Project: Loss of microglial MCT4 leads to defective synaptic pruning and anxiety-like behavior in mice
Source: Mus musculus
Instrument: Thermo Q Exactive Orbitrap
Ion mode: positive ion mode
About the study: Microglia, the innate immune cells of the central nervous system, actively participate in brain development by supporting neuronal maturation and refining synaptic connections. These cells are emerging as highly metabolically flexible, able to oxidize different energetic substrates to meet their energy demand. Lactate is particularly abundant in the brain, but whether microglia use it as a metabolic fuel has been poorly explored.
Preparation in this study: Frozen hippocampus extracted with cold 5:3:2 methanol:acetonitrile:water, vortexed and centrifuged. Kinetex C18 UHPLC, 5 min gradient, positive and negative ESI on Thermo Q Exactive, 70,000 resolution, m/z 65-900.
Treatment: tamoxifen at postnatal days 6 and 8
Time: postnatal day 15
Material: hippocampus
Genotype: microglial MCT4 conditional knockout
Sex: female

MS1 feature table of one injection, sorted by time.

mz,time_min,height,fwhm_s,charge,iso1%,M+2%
190.029,0.75,7.6e4,8,-,-,-
131.517,0.75,6.7e4,4,-,-,-
106.539,0.76,3.4e5,7,-,-,-
111.541,0.76,2.2e5,8,-,-,-
275.935,0.76,1.4e5,6,-,-,-
118.979,0.76,1.0e5,4,-,-,-
419.989,0.76,1.0e5,4,-,-,-
128.980,0.76,8.7e4,5,-,-,-
182.977,0.76,8.1e4,12,-,-,-
229.975,0.76,3.4e5,8,-,-,-
95.031,0.76,1.8e5,6,-,-,-
235.960,0.76,1.4e5,3,-,-,-
428.028,0.76,1.4e5,6,-,-,-
500.951,0.76,1.3e5,8,-,-,-
242.536,0.76,9.1e4,10,-,-,-
125.060,0.76,8.9e4,8,-,-,-
176.499,0.76,8.6e4,9,-,-,-
484.978,0.76,8.2e4,4,-,-,-
242.935,0.79,6.4e4,3,-,-,-
90.529,0.79,5.9e4,2,-,-,-
328.916,0.79,5.5e4,3,-,-,-
444.001,0.79,3.0e5,6,-,-,-
235.031,0.79,2.8e5,6,-,-,-
182.029,0.79,1.9e5,6,-,-,-
214.518,0.79,1.8e5,7,-,-,-
243.017,0.79,1.7e5,5,-,-,-
288.942,0.79,1.6e5,13,-,-,-
230.009,0.79,1.5e5,10,-,-,-
448.979,0.79,8.5e4,9,-,-,-
261.918,0.79,7.1e4,2,-,-,-
329.969,0.79,7.0e4,3,-,-,-
157.086,0.79,4.4e4,3,-,-,-
224.949,0.80,6.3e4,4,-,-,-
191.935,0.80,6.1e4,26,-,-,-
91.006,0.80,4.9e4,2,-,-,-
287.889,0.80,4.7e4,2,-,-,-
222.504,0.80,3.4e5,6,2,16,-
223.523,0.80,1.5e5,9,-,-,-
190.988,0.80,6.9e4,9,-,-,-
123.059,0.81,3.6e5,7,-,-,-
560.080,0.81,1.4e5,14,-,-,-
98.509,0.81,1.0e5,9,-,-,-
164.991,0.81,6.5e4,4,-,-,-
172.977,0.81,6.4e5,12,-,-,-
90.009,0.81,2.3e5,4,-,-,-
214.003,0.81,2.3e5,10,-,-,-
168.013,0.81,1.3e5,11,-,-,-
346.038,0.81,9.6e4,3,-,-,-
272.969,0.81,6.2e4,12,-,-,-
194.036,0.82,2.9e5,4,-,-,-
173.523,0.82,2.6e5,2,-,-,-
179.049,0.82,1.9e5,2,-,-,-
233.059,0.82,1.2e5,3,-,-,-
297.962,0.82,1.1e5,9,-,-,-
283.962,0.82,1.1e5,8,-,-,-
182.528,0.82,1.0e5,3,-,-,-
656.139,0.82,7.2e4,3,-,-,-
289.034,0.82,6.1e4,4,-,-,-
136.005,0.83,1.8e5,5,-,-,-
149.033,0.83,1.3e5,5,-,-,-
613.160,0.83,1.0e5,2,-,-,-
228.991,0.83,6.6e4,6,-,-,-
346.048,0.83,6.4e4,3,-,-,-
537.059,0.83,5.6e4,2,-,-,-
107.518,0.83,5.1e4,6,-,-,-
132.048,0.83,4.3e4,7,-,-,-
225.016,0.83,1.9e5,4,-,-,-
578.022,0.83,1.2e5,4,-,-,-
156.518,0.83,1.2e5,5,-,-,-
232.013,0.83,1.2e5,4,-,-,-
312.028,0.83,1.0e5,4,-,-,-
181.006,0.83,9.4e4,4,-,-,-
274.972,0.83,8.7e4,5,-,-,-
169.045,0.83,6.9e4,2,-,-,-
116.510,0.83,5.9e4,4,-,-,-
195.029,0.84,6.8e5,3,2,15,-
255.029,0.84,6.0e5,5,1,9,-
405.023,0.84,5.9e5,2,1,13,-
213.019,0.84,5.3e5,4,-,-,-
211.039,0.84,3.5e5,6,-,-,-
203.996,0.84,3.4e5,3,-,-,-
389.051,0.84,3.2e5,2,-,-,-
373.086,0.84,3.1e5,2,-,-,-
133.032,0.84,3.1e5,2,-,-,-
170.013,0.84,2.4e5,4,-,-,-
199.017,0.84,1.7e5,3,-,-,-
188.023,0.84,1.7e5,3,-,-,-
115.964,0.84,1.4e5,4,-,-,-
218.024,0.84,1.4e5,5,-,-,-
231.029,0.84,1.3e5,3,-,-,-
242.502,0.84,1.2e5,2,-,-,-
174.024,0.84,1.1e5,2,-,-,-
290.045,0.84,1.1e5,3,-,-,-
190.003,0.84,1.1e5,4,-,-,-
137.525,0.84,1.0e5,4,-,-,-
487.027,0.84,9.6e4,2,-,-,-
503.000,0.84,9.4e4,2,-,-,-
275.981,0.84,9.2e4,4,-,-,-
220.507,0.84,9.2e4,7,-,-,-
187.985,0.84,8.9e4,3,-,-,-
269.006,0.84,8.8e4,6,-,-,-
175.002,0.84,8.5e4,4,-,-,-
304.034,0.84,8.1e4,2,-,-,-
395.068,0.84,8.0e4,2,-,-,-
318.999,0.84,7.3e4,2,-,-,-
104.053,0.84,6.8e4,2,-,-,-
427.005,0.84,6.7e4,2,-,-,-
562.050,0.84,6.1e4,2,-,-,-
347.041,0.84,6.0e4,1,-,-,-
242.935,0.84,5.4e4,3,-,-,-
269.969,0.84,4.6e4,3,-,-,-
152.002,0.84,1.4e5,4,-,-,-
320.007,0.84,1.4e5,3,-,-,-
254.045,0.84,1.3e5,6,-,-,-
281.528,0.84,1.3e5,6,-,-,-
205.029,0.84,1.0e5,2,-,-,-
156.024,0.84,7.3e4,3,-,-,-
243.990,0.84,6.7e4,3,-,-,-
166.991,0.84,5.2e4,3,-,-,-
70.029,0.84,5.1e4,2,-,-,-
152.521,0.85,1.6e5,3,-,-,-
233.113,0.85,8.3e4,2,-,-,-
125.516,0.85,7.7e4,2,-,-,-
115.029,0.85,4.9e5,4,-,-,-
185.985,0.85,4.0e5,7,-,-,-
106.023,0.85,1.9e5,6,-,-,-
153.041,0.85,1.5e5,3,-,-,-
174.992,0.85,1.4e5,5,-,-,-
202.029,0.85,1.4e5,6,-,-,-
103.521,0.85,1.2e5,2,-,-,-
174.035,0.85,1.0e5,9,-,-,-
245.077,0.85,9.1e4,3,-,-,-
130.526,0.85,8.6e4,2,-,-,-
262.062,0.85,4.9e4,2,-,-,-
135.003,0.86,4.4e5,6,-,-,-
216.018,0.86,2.8e5,6,-,-,-
349.118,0.86,2.3e5,4,-,-,-
215.016,0.86,2.2e5,10,-,-,-
248.149,0.86,2.0e5,3,-,-,-
268.104,0.86,1.6e5,6,-,-,-
113.035,0.86,1.6e5,4,-,-,-
119.001,0.86,1.6e5,21,-,-,-
231.991,0.86,1.1e5,5,-,-,-
331.915,0.86,1.0e5,10,-,-,-
212.946,0.86,1.0e5,9,-,-,-
193.002,0.86,9.7e4,4,-,-,-
230.983,0.86,9.1e4,5,-,-,-
147.044,0.86,8.9e4,5,-,-,-
315.943,0.86,6.1e4,2,-,-,-
85.065,0.86,5.6e4,5,-,-,-
115.964,0.86,2.0e5,2,-,-,-
123.044,0.86,1.9e5,6,-,-,-
212.053,0.86,9.2e4,6,-,-,-
190.964,0.86,8.5e4,8,-,-,-
287.980,0.87,1.4e5,11,-,-,-
119.049,0.87,9.5e4,5,-,-,-
242.983,0.87,5.4e4,6,-,-,-
172.953,0.88,8.1e4,16,-,-,-
170.033,0.88,6.3e4,8,-,-,-
90.009,0.88,2.4e5,4,-,-,-
307.044,0.88,1.6e5,7,-,-,-
183.986,0.88,8.9e4,2,-,-,-
183.042,0.88,7.0e4,3,-,-,-
196.009,0.88,6.6e4,9,-,-,-
210.061,0.88,6.2e4,8,-,-,-
113.000,0.88,5.6e4,8,-,-,-
222.023,0.88,5.5e4,6,-,-,-
151.938,0.88,5.2e4,5,-,-,-
123.515,0.88,4.9e4,4,-,-,-
229.032,0.89,8.3e4,7,-,-,-
83.063,0.89,8.3e4,4,-,-,-
120.966,0.89,6.7e4,18,-,-,-
164.136,0.89,4.2e4,4,-,-,-
214.026,0.89,4.5e4,3,-,-,-
242.525,0.90,4.8e4,3,-,-,-
175.048,0.90,4.6e4,2,-,-,-
211.941,0.90,4.6e5,52,-,-,-
154.059,0.90,2.5e5,10,-,-,-
90.008,0.90,2.5e5,1,-,-,-
126.987,0.90,2.4e5,28,-,-,-
136.049,0.90,2.1e5,9,-,-,-
190.071,0.90,1.3e5,5,-,-,-
70.065,0.90,4.8e4,2,-,-,-
195.969,0.91,4.7e5,50,-,-,-
110.016,0.91,1.5e5,4,-,-,-
81.015,0.91,5.8e4,1,-,-,-
112.520,0.91,4.8e4,2,-,-,-
98.995,0.91,4.1e4,3,-,-,-
329.969,0.91,3.8e4,4,-,-,-
275.960,0.91,3.4e4,2,-,-,-
136.076,0.91,4.1e5,6,-,-,-
165.055,0.91,3.4e5,5,-,-,-
154.942,0.91,5.6e4,16,-,-,-
131.979,0.91,3.8e4,5,-,-,-
81.070,0.92,6.3e4,53,-,-,-
179.991,0.92,4.9e4,3,-,-,-
147.990,0.92,4.2e4,3,-,-,-
140.534,0.92,4.0e4,4,-,-,-
213.053,0.93,5.6e4,6,-,-,-
124.039,0.93,5.3e4,32,-,-,-
